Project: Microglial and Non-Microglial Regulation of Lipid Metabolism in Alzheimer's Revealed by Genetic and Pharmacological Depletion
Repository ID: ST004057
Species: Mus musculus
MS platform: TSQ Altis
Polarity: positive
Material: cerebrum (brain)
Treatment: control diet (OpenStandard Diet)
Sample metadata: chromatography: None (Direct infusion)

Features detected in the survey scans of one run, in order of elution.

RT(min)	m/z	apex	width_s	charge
0.03	500.4	2.6e5	60	-
0.05	948.0	3.0e5	7	-
0.07	749.3	5.0e5	7	-
0.08	943.7	8.1e5	6	-
0.08	606.5	2.8e5	28	-
0.08	626.0	2.8e5	21	-
0.08	926.9	2.3e5	4	-
0.12	945.9	5.8e5	6	-
0.12	620.5	3.5e5	307	-
0.12	558.1	2.5e5	8	-
0.12	904.4	2.3e5	18	-
0.13	671.8	3.9e5	18	-
0.13	860.9	3.5e5	11	-
0.15	595.7	3.3e5	9	-
0.15	890.6	2.9e5	38	-
0.17	673.9	5.2e5	8	-
0.17	971.1	4.5e5	26	-
0.17	843.9	4.0e5	7	-
0.17	624.0	2.6e5	7	-
0.18	856.8	1.2e6	4	-
0.18	685.8	5.5e5	7	-
0.18	566.2	4.7e5	11	-
0.18	579.5	3.9e5	8	-
0.18	718.1	3.3e5	11	-
0.20	945.6	2.8e5	15	-
0.20	539.0	2.8e5	7	-
0.22	895.5	4.5e5	6	-
0.22	913.0	3.1e5	9	-
0.22	874.9	2.4e5	9	-
0.23	860.0	2.8e5	13	-
0.23	925.4	2.7e5	9	-
0.23	980.2	2.2e5	12	-
0.25	553.4	6.3e5	16	-
0.25	653.3	5.1e5	8	-
0.25	627.6	4.0e5	8	-
0.25	590.7	2.7e5	6	-
0.27	711.6	7.7e5	15	-
0.27	639.2	3.1e5	4	-
0.28	940.6	3.4e5	8	-
0.28	556.6	3.1e5	52	-
